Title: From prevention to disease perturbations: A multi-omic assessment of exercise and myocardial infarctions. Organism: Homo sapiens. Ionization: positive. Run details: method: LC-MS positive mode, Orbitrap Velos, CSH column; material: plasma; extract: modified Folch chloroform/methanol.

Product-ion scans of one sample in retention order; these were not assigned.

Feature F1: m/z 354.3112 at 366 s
103.1156 / 46;
116.0698 / 58;
175.1942 / 29;
211.0975 / 15;
253.8300 / 44;
256.1873 / 37;
268.9745 / 20;
280.2211 / 22;
296.2318 / 45;
308.2779 / 46;
318.1487 / 32;
321.3131 / 24;
336.3484 / 100;
337.2465 / 89

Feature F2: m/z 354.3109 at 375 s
103.1054 / 27;
116.1215 / 93;
154.1803 / 19;
171.1122 / 76;
172.2094 / 12;
175.2074 / 13;
267.0286 / 20;
294.3004 / 25;
296.3526 / 31;
297.3194 / 15;
308.3682 / 90;
335.3794 / 22;
336.3418 / 100;
337.2602 / 34

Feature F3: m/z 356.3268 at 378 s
173.0526 / 2;
227.2054 / 4;
265.2474 / 4;
279.2684 / 8;
281.3122 / 3;
296.0915 / 3;
300.1400 / 9;
313.1552 / 2;
320.2646 / 24;
321.3034 / 5;
337.3816 / 4;
339.2576 / 100;
341.1799 / 2

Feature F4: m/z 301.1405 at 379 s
98.0776 / 1;
213.2535 / 1;
227.2581 / 1;
241.1476 / 1;
245.2004 / 2;
247.2999 / 3;
255.2767 / 1;
265.2473 / 11;
283.2527 / 40;
284.1425 / 6;
301.1375 / 100

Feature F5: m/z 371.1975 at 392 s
83.0838 / 7;
101.0547 / 5;
159.0223 / 50;
165.0394 / 8;
211.0618 / 7;
215.0636 / 100;
271.1714 / 2;
315.1060 / 7;
353.3437 / 3;
355.0725 / 3

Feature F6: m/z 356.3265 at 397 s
104.0771 / 2;
118.1449 / 3;
255.2518 / 3;
263.3015 / 2;
312.2619 / 4;
314.2643 / 3;
320.3424 / 100;
337.3519 / 3;
338.3156 / 5;
339.4157 / 13

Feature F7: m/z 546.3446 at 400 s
104.1068 / 36;
105.1101 / 9;
124.9997 / 3;
184.0733 / 100;
185.0769 / 25;
186.0777 / 6;
527.3325 / 13;
528.3352 / 5;
546.3450 / 5

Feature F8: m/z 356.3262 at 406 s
118.0479 / 65;
201.2160 / 36;
235.0228 / 22;
246.1022 / 17;
256.2676 / 59;
264.3016 / 44;
268.0783 / 34;
279.7780 / 17;
281.3097 / 27;
296.1853 / 37;
300.1933 / 39;
311.3286 / 18;
321.1787 / 25;
339.3139 / 100

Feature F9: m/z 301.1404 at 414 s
227.1006 / 2;
228.2605 / 2;
240.2707 / 2;
245.1278 / 2;
255.2447 / 1;
265.2536 / 3;
273.3349 / 1;
280.3284 / 1;
282.2593 / 11;
283.2738 / 4;
301.1378 / 100

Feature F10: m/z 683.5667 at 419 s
172.1073 / 29;
198.1135 / 43;
210.1051 / 27;
228.0849 / 20;
256.1518 / 23;
269.1129 / 16;
280.2444 / 56;
292.1960 / 17;
294.2279 / 92;
296.2260 / 21;
354.3031 / 28;
386.3131 / 18;
607.4232 / 38;
625.3933 / 100

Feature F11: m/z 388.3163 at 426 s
230.1474 / 5;
274.2025 / 6;
328.3233 / 12;
330.9907 / 5;
332.1683 / 15;
342.1253 / 5;
343.2338 / 5;
345.3593 / 4;
347.1941 / 33;
351.4114 / 5;
353.2120 / 5;
369.3296 / 7;
370.2673 / 42;
371.1998 / 100

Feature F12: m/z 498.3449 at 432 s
104.1252 / 2;
184.0341 / 100;
185.0318 / 38;
186.0362 / 21;
478.3254 / 3;
479.3303 / 80;
480.3521 / 77

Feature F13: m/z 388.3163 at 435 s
149.0980 / 7;
220.1873 / 11;
241.2262 / 8;
299.6765 / 7;
318.2394 / 8;
328.2075 / 15;
331.0495 / 11;
332.2460 / 26;
347.2321 / 28;
351.3209 / 7;
353.2060 / 13;
370.3706 / 52;
371.2812 / 100;
388.3177 / 37

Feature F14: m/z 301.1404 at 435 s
245.0775 / 1;
301.1414 / 100

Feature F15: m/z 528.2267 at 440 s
96.0805 / 100;
387.2892 / 12;
485.2541 / 2;
528.2271 / 16

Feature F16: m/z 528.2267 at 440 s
241.1917 / 3;
313.2690 / 3;
378.2188 / 7;
387.3065 / 32;
433.1739 / 2;
448.2796 / 3;
466.2786 / 6;
467.2564 / 4;
469.3145 / 2;
472.1790 / 9;
484.2559 / 5;
485.3224 / 2;
510.2586 / 100;
511.2927 / 2

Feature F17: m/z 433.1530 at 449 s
159.0956 / 3;
215.1113 / 11;
223.0522 / 9;
244.9740 / 12;
271.1868 / 6;
279.0540 / 28;
320.9928 / 29;
335.1654 / 35;
377.0459 / 100

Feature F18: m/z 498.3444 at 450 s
104.1162 / 6;
105.1274 / 2;
184.0895 / 21;
185.0781 / 7;
479.3502 / 100;
480.2888 / 11

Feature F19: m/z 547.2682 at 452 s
104.1067 / 41;
105.1103 / 5;
124.9997 / 2;
184.0733 / 100;
185.0767 / 9;
293.1789 / 7;
487.2681 / 2;
528.3459 / 5;
529.3463 / 4

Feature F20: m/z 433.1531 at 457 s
154.0754 / 4;
171.1623 / 6;
215.1542 / 11;
223.0439 / 9;
245.0872 / 12;
271.2207 / 7;
279.1425 / 29;
280.7141 / 4;
321.0428 / 32;
335.1550 / 50;
377.1213 / 100;
398.3623 / 6;
415.3539 / 6;
416.3832 / 18

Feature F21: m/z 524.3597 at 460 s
184.0684 / 23;
185.0436 / 6;
505.3663 / 100;
506.2910 / 17

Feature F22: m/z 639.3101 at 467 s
337.0233 / 4;
338.0269 / 4;
393.0863 / 6;
394.0894 / 9;
395.0915 / 7;
470.1205 / 3;
471.1237 / 3;
525.1788 / 4;
526.1835 / 18;
527.1858 / 31;
581.2445 / 2;
582.2455 / 34;
583.2481 / 100;
639.3113 / 15

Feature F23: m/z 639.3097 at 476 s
337.0238 / 4;
338.0270 / 3;
393.0866 / 6;
394.0894 / 10;
395.0919 / 7;
470.1204 / 3;
471.1234 / 3;
525.1819 / 3;
526.1840 / 18;
527.1862 / 31;
581.2410 / 3;
582.2458 / 37;
583.2487 / 100;
639.3115 / 16

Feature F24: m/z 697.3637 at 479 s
325.2504 / 24;
369.3173 / 21;
593.9597 / 9;
636.4463 / 10;
637.3409 / 100;
638.5164 / 39;
639.4221 / 94;
659.4185 / 15;
661.4051 / 17;
664.6696 / 9;
678.2340 / 11;
679.3742 / 18;
680.3762 / 8;
688.2587 / 8

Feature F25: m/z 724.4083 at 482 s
325.2314 / 39;
326.2188 / 16;
387.2946 / 17;
388.1473 / 33;
421.4383 / 17;
634.4220 / 18;
638.4338 / 29;
639.5081 / 69;
665.3902 / 54;
666.4183 / 45;
688.3573 / 21;
694.1407 / 18;
706.5854 / 100;
707.5528 / 24

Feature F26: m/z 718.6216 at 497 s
104.1066 / 11;
184.0741 / 12;
299.2368 / 12;
299.7364 / 8;
302.2457 / 100;
438.1602 / 23;
439.1680 / 18;
459.2444 / 7;
471.2828 / 8;
528.5541 / 7;
644.4329 / 17;
650.8814 / 6;
660.2848 / 19;
661.4376 / 55

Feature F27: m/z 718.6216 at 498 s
438.1880 / 17;
439.1569 / 100;
440.1767 / 6;
530.2552 / 14;
578.7911 / 59;
633.3401 / 9;
637.3958 / 6;
644.5302 / 13;
658.4388 / 9;
659.3505 / 23;
660.4037 / 22;
661.4176 / 48;
700.3295 / 10;
701.4935 / 17

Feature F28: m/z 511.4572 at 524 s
104.1068 / 24;
105.1100 / 5;
139.0155 / 4;
198.0890 / 100;
199.0927 / 32;
313.2737 / 3;
314.2768 / 12;
453.1855 / 3

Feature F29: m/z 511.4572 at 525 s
198.0642 / 16;
199.1280 / 6;
230.1551 / 100;
340.3872 / 2;
435.4586 / 6;
451.3063 / 3;
453.1944 / 4;
493.3537 / 6

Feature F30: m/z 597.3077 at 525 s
104.1068 / 77;
128.9541 / 18;
137.0594 / 61;
138.0628 / 20;
159.0803 / 19;
164.9214 / 35;
195.0993 / 38;
247.1328 / 21;
318.2157 / 56;
331.1313 / 21;
455.1361 / 100;
506.2902 / 21;
579.4393 / 74;
580.4386 / 18

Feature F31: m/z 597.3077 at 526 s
340.2273 / 10;
341.1932 / 13;
403.4208 / 33;
404.3528 / 19;
455.1158 / 19;
536.4748 / 8;
537.5076 / 14;
538.6340 / 12;
539.3672 / 14;
543.5660 / 16;
544.4637 / 18;
561.3894 / 12;
578.5898 / 48;
579.4695 / 100

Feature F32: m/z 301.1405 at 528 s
245.0782 / 1;
301.1415 / 100

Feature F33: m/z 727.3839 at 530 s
470.4680 / 16;
471.1881 / 18;
550.4266 / 12;
573.5025 / 63;
574.5992 / 12;
641.4221 / 13;
642.3693 / 27;
644.7709 / 16;
667.5364 / 36;
668.5024 / 35;
669.4174 / 100;
691.2841 / 26;
709.3391 / 27;
710.2878 / 14

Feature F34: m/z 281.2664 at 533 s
135.0996 / 3;
142.1669 / 3;
149.1325 / 3;
156.1784 / 3;
163.1483 / 3;
165.1929 / 3;
170.1836 / 4;
179.2144 / 3;
184.2195 / 3;
221.2526 / 4;
245.2529 / 43;
246.2487 / 20;
263.2686 / 100;
264.2218 / 49

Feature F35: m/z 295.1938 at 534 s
139.1557 / 4;
169.1428 / 4;
171.1994 / 8;
183.2207 / 5;
199.2046 / 5;
211.2578 / 5;
221.2003 / 6;
239.1384 / 10;
249.2017 / 3;
259.2778 / 16;
260.2697 / 11;
263.3111 / 54;
277.1910 / 100;
278.3320 / 16

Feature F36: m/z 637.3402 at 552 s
165.0313 / 14;
229.0991 / 3;
239.0837 / 2;
241.0629 / 7;
297.1255 / 13;
353.1882 / 100;
393.0870 / 3;
525.1514 / 3;
525.2217 / 24;
581.2831 / 95;
637.3424 / 97

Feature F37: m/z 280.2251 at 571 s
142.0771 / 7;
221.2601 / 20;
224.0532 / 30;
236.2567 / 15;
245.3100 / 100

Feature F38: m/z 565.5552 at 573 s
266.2807 / 3;
282.2725 / 52;
283.2762 / 100;
284.2566 / 51

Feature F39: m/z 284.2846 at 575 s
128.1385 / 2;
150.1624 / 3;
164.1885 / 3;
171.1794 / 2;
178.2096 / 2;
192.2079 / 2;
199.1910 / 3;
213.2130 / 3;
227.2496 / 3;
248.2605 / 60;
266.2612 / 100;
267.1902 / 3

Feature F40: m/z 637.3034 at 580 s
320.2260 / 3;
337.0241 / 1;
356.2022 / 17;
393.0862 / 5;
449.1478 / 1;
469.1175 / 1;
525.1798 / 10;
581.2417 / 42;
637.3046 / 100

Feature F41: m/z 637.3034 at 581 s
356.1966 / 24;
393.0008 / 2;
525.0963 / 4;
581.1988 / 100;
628.9772 / 2;
637.2970 / 30

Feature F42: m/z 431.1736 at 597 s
161.0221 / 85;
179.0974 / 20;
224.9856 / 45;
242.9759 / 5;
255.0975 / 4;
279.1387 / 5;
311.2225 / 14;
318.9735 / 39;
320.8633 / 6;
335.1095 / 20;
357.1036 / 6;
375.0401 / 100;
413.2849 / 8;
431.1736 / 28

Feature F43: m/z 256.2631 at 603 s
133.1329 / 6;
137.0890 / 6;
196.0820 / 13;
197.1398 / 6;
200.9933 / 13;
210.0648 / 6;
214.2617 / 5;
215.0585 / 15;
219.2699 / 8;
221.0903 / 74;
221.7680 / 11;
227.8942 / 10;
238.2274 / 44;
239.2334 / 100

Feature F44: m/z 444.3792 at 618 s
98.0685 / 22;
120.8492 / 22;
128.9534 / 100;
164.9198 / 43;
190.9781 / 23;
300.1426 / 51;
312.8912 / 27;
324.3260 / 35;
325.3310 / 57;
331.9132 / 24;
332.8081 / 35;
388.1234 / 60;
407.9600 / 24;
419.3411 / 34

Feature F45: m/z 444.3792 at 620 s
300.2986 / 41;
302.3003 / 37;
324.3617 / 47;
359.0544 / 67;
360.1891 / 87;
362.9675 / 45;
384.0788 / 67;
385.1589 / 37;
386.1197 / 54;
390.3807 / 37;
408.3922 / 87;
425.9209 / 43;
426.5210 / 100;
427.4296 / 69

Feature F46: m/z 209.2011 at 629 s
131.0828 / 2;
139.0924 / 18;
149.0411 / 85;
152.1022 / 2;
166.9670 / 55;
173.1882 / 5;
182.1804 / 19;
190.0337 / 4;
191.0563 / 100

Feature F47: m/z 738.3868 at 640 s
229.1764 / 3;
520.3512 / 6;
548.2399 / 100;
617.4684 / 3;
652.8642 / 3;
653.5816 / 3;
677.3513 / 2;
679.5491 / 3;
680.5007 / 3;
695.3782 / 2;
719.5844 / 3;
720.4214 / 6;
721.4885 / 4

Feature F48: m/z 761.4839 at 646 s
203.0902 / 7;
219.1493 / 100;
520.1682 / 3;
576.1813 / 5;
632.2918 / 7;
687.7197 / 4;
688.4022 / 11;
742.8893 / 3;
744.2626 / 20

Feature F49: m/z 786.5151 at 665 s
350.1466 / 49;
433.3953 / 24;
473.4594 / 5;
502.3007 / 9;
568.2531 / 100;
701.2119 / 20;
701.9744 / 5;
704.4339 / 6;
726.3040 / 10;
728.2407 / 17;
729.0861 / 5;
730.3850 / 6;
768.5167 / 10;
769.5637 / 7

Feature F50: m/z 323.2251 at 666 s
322.1734 / 1;
322.2415 / 14;
322.3104 / 12;
323.1312 / 1;
323.2255 / 100;
323.3134 / 3

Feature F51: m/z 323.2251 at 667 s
109.0850 / 6;
123.1226 / 5;
137.1776 / 7;
151.1014 / 6;
182.9596 / 6;
193.2266 / 5;
207.1847 / 6;
211.2490 / 6;
235.2213 / 7;
263.3260 / 15;
265.1722 / 6;
277.2719 / 39;
287.2352 / 19;
305.2813 / 100

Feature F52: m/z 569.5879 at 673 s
284.2571 / 54;
285.2701 / 100;
286.2467 / 48;
286.9464 / 2;
551.4020 / 4;
552.3524 / 2

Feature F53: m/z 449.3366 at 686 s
141.1562 / 15;
290.1669 / 20;
291.1149 / 13;
307.2661 / 11;
364.9364 / 13;
367.1604 / 24;
388.6801 / 21;
389.3599 / 39;
391.2031 / 13;
393.2733 / 12;
413.3788 / 18;
414.3260 / 14;
431.3757 / 100;
432.2781 / 20

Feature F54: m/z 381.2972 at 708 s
173.1174 / 5;
262.9582 / 5;
265.2452 / 4;
289.2753 / 3;
294.3541 / 11;
299.0055 / 4;
309.3363 / 6;
321.9430 / 5;
323.0344 / 9;
337.1508 / 3;
350.4280 / 8;
362.3684 / 27;
363.3136 / 100;
364.0651 / 8

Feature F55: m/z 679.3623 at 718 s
500.5387 / 12;
560.4244 / 10;
577.5381 / 7;
594.6653 / 10;
619.6039 / 26;
620.6620 / 16;
621.4052 / 100;
622.1202 / 14;
623.1671 / 8;
624.1738 / 9;
635.1518 / 8;
661.5368 / 33;
662.5624 / 68;
663.5736 / 12

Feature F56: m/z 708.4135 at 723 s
362.2581 / 3;
426.1810 / 6;
557.1175 / 3;
566.0945 / 3;
586.6425 / 5;
588.9537 / 2;
618.5248 / 3;
621.3528 / 41;
622.3617 / 100;
648.4461 / 7;
680.5450 / 6;
689.7410 / 4;
690.5070 / 18;
691.4418 / 4

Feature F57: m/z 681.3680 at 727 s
475.1330 / 5;
500.4771 / 9;
502.3713 / 7;
546.9044 / 9;
551.3253 / 5;
589.3350 / 10;
595.7324 / 7;
616.4725 / 5;
620.8212 / 18;
621.5015 / 18;
622.3767 / 100;
625.2231 / 14;
639.4041 / 12;
663.7391 / 6

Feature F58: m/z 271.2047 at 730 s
121.1348 / 5;
145.1219 / 2;
157.1302 / 2;
159.0976 / 42;
187.1455 / 3;
213.2170 / 4;
215.0797 / 100;
241.2515 / 2

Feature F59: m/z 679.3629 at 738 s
301.1660 / 6;
398.7043 / 6;
562.9955 / 6;
573.9899 / 10;
593.9869 / 12;
606.4799 / 6;
617.4503 / 7;
619.1732 / 23;
620.0721 / 12;
621.3704 / 41;
647.7715 / 6;
649.4790 / 5;
661.5267 / 47;
662.4589 / 100

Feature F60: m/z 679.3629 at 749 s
319.2251 / 5;
421.2281 / 14;
513.4223 / 5;
594.5448 / 7;
597.4174 / 6;
616.4472 / 5;
617.4758 / 5;
618.9224 / 12;
619.5690 / 12;
621.3468 / 56;
634.7401 / 5;
643.1456 / 7;
661.4139 / 65;
662.5062 / 100

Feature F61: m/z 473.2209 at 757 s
117.0099 / 7;
128.9533 / 5;
147.0205 / 13;
147.1174 / 4;
165.0310 / 10;
210.9903 / 3;
229.0027 / 9;
305.0339 / 6;
361.0959 / 16;
361.1917 / 25;
387.1489 / 4;
417.1584 / 65;
417.2552 / 9;
473.2211 / 100

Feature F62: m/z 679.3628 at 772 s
380.1893 / 3;
396.4859 / 3;
593.6062 / 9;
594.3456 / 10;
597.0107 / 6;
617.6865 / 6;
619.3339 / 23;
620.4213 / 4;
621.5138 / 27;
635.2612 / 3;
643.1204 / 9;
655.5424 / 3;
661.4603 / 100;
662.5179 / 92

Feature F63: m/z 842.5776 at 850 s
485.3259 / 9;
623.4196 / 9;
722.5190 / 12;
757.5524 / 31;
782.5728 / 27;
783.5553 / 25;
784.5599 / 26;
786.6462 / 11;
787.4365 / 36;
798.9365 / 12;
807.2758 / 11;
824.4704 / 20;
825.4246 / 23;
842.5687 / 100

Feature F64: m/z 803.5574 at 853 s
203.1177 / 9;
204.1943 / 4;
219.1274 / 100;
220.1273 / 89;
221.1439 / 18;
505.1470 / 3;
560.0530 / 2;
561.2441 / 4;
562.2648 / 3;
674.5457 / 2;
729.8153 / 7;
730.5380 / 10;
784.9139 / 8;
786.3986 / 72

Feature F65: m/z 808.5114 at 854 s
152.0070 / 14;
153.0108 / 1;
219.1748 / 8;
220.1781 / 4;
241.1570 / 7;
242.1601 / 4;
370.1743 / 31;
371.1773 / 25;
372.1800 / 5;
588.3419 / 9;
589.3453 / 24;
590.3480 / 10;
807.0018 / 1;
808.5153 / 100

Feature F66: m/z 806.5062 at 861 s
241.1430 / 7;
370.1489 / 42;
435.3619 / 3;
588.2910 / 89;
806.5014 / 100

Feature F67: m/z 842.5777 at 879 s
171.8092 / 33;
184.0736 / 100;
197.8391 / 29;
221.9685 / 39;
229.7771 / 28;
302.3259 / 28;
332.6662 / 29;
348.9535 / 30;
376.7756 / 34;
444.7872 / 32;
540.9506 / 39;
575.0984 / 32;
702.9771 / 40;
730.9655 / 28

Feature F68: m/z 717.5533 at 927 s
184.0550 / 100;
593.5707 / 11;
657.0323 / 2;
659.5977 / 3;
699.5662 / 21

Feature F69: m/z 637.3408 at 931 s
255.0787 / 2;
281.1306 / 5;
293.1307 / 1;
297.1258 / 1;
311.1415 / 10;
337.1934 / 6;
353.1886 / 2;
367.2042 / 17;
368.2074 / 2;
375.1129 / 7;
385.2145 / 4;
431.1753 / 40;
432.1790 / 5;
637.3428 / 100

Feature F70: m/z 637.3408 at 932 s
281.1606 / 3;
297.1181 / 2;
311.1689 / 5;
319.0671 / 2;
337.2169 / 4;
353.1946 / 5;
367.2241 / 12;
375.1089 / 42;
385.2198 / 5;
417.1692 / 4;
431.1355 / 100;
431.8871 / 2;
581.2278 / 4

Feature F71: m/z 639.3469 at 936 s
281.1301 / 4;
282.1334 / 4;
311.1409 / 8;
312.1440 / 8;
338.1954 / 5;
367.2034 / 11;
368.2066 / 16;
369.2094 / 5;
375.1122 / 5;
376.1157 / 7;
431.1744 / 27;
432.1778 / 44;
433.1805 / 16;
639.3485 / 100

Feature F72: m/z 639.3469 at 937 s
311.1459 / 4;
312.1007 / 4;
338.1935 / 5;
367.1509 / 7;
368.2303 / 9;
369.2159 / 5;
375.1067 / 31;
376.0889 / 35;
377.1145 / 13;
386.2086 / 5;
418.2357 / 4;
431.1684 / 53;
432.1687 / 100;
433.1497 / 46

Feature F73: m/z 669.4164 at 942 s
365.0166 / 6;
444.3795 / 8;
551.3398 / 5;
567.5317 / 6;
571.4487 / 8;
606.1596 / 8;
610.2137 / 9;
611.4829 / 100;
613.4617 / 5;
624.2194 / 8;
627.1210 / 5;
633.4924 / 11;
651.5419 / 40;
660.5248 / 10

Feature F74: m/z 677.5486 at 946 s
184.0734 / 100;
185.0769 / 26;
186.0776 / 11

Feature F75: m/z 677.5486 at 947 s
184.0286 / 100;
185.0450 / 22;
186.0556 / 4;
658.6066 / 11;
659.6639 / 5

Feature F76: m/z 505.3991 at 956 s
331.2671 / 6;
385.1673 / 6;
419.8183 / 8;
420.8877 / 7;
446.1367 / 6;
447.3132 / 11;
460.7596 / 7;
463.4289 / 6;
486.8161 / 7;
487.4995 / 30;
488.3948 / 8;
489.0069 / 6;
496.9465 / 90;
505.3980 / 100

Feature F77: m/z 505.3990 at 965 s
167.0585 / 2;
341.7620 / 1;
433.5238 / 2;
445.7818 / 3;
447.2820 / 2;
449.1267 / 2;
475.4832 / 2;
486.4379 / 2;
487.5808 / 14;
489.3994 / 1;
496.8026 / 22;
497.4633 / 9;
498.0958 / 1;
505.4062 / 100

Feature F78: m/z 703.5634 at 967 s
184.0779 / 100;
184.9662 / 20;
185.9984 / 4;
684.5386 / 13;
685.5367 / 5

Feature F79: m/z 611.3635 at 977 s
443.1778 / 16;
444.1810 / 7;
499.2401 / 100;
500.2434 / 49;
501.2459 / 3;
555.3033 / 25;
556.3058 / 14

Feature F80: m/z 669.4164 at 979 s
587.4352 / 2;
611.3998 / 100;
612.3704 / 3;
633.5367 / 2;
640.9988 / 2;
651.5204 / 3

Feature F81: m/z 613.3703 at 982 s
444.1793 / 8;
445.1833 / 10;
499.2397 / 5;
500.2428 / 46;
501.2456 / 100;
556.3032 / 6;
557.3086 / 28;
613.3754 / 2

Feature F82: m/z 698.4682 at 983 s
91.0004 / 6;
263.2563 / 10;
311.2922 / 8;
314.9454 / 7;
318.3060 / 7;
340.9951 / 7;
499.2387 / 100;
500.2308 / 9;
514.4579 / 12;
515.4611 / 32;
555.3029 / 79;
611.3611 / 23;
639.4544 / 17;
668.5030 / 6

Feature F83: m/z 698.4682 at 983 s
311.1726 / 4;
517.5720 / 7;
518.4464 / 5;
535.8289 / 4;
611.3121 / 100;
612.1208 / 2;
613.1750 / 3;
638.4919 / 21;
639.5186 / 30;
680.1769 / 3;
681.6011 / 9

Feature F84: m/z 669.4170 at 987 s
279.1716 / 4;
365.3979 / 4;
403.2127 / 3;
417.4944 / 5;
453.2424 / 5;
469.2753 / 6;
489.7990 / 3;
609.3881 / 5;
611.3546 / 100;
612.7865 / 5;
619.6821 / 3;
633.6623 / 3;
640.0471 / 3;
651.4661 / 12

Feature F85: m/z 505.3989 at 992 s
393.0029 / 6;
417.1098 / 6;
431.2758 / 9;
433.5015 / 16;
439.8578 / 6;
445.1481 / 11;
447.2331 / 17;
469.1682 / 10;
475.1772 / 6;
475.7985 / 6;
487.3693 / 71;
488.3213 / 34;
496.8002 / 100;
497.4397 / 22

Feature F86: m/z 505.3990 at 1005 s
249.0839 / 10;
282.3328 / 6;
347.3862 / 7;
399.8755 / 6;
405.4502 / 7;
431.8680 / 7;
445.1579 / 15;
446.2920 / 5;
469.4072 / 7;
486.6661 / 9;
487.3948 / 68;
488.3573 / 35;
496.9805 / 100;
505.4033 / 93

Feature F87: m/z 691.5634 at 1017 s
124.9998 / 3;
184.0733 / 100;
185.0768 / 26;
186.0776 / 11

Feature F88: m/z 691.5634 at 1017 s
184.0697 / 100;
185.0218 / 20;
186.0558 / 3;
672.5455 / 12;
673.5649 / 4

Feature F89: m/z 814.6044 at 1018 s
146.9817 / 38;
184.0735 / 16;
513.2380 / 6;
609.4884 / 20;
631.4689 / 100;
755.4592 / 12;
796.5800 / 2;
814.5924 / 10

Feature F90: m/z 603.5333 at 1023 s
149.1345 / 4;
161.0934 / 4;
163.1293 / 5;
175.1302 / 5;
177.1440 / 4;
245.1847 / 7;
249.1923 / 6;
263.1864 / 28;
267.2151 / 13;
319.2601 / 31;
341.2560 / 3;
529.5063 / 9;
547.4969 / 4;
603.5388 / 100

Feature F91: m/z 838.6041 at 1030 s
524.2980 / 4;
653.6343 / 11;
655.5122 / 4;
778.7609 / 7;
779.5469 / 11;
780.6074 / 100;
802.6581 / 7;
803.6351 / 3
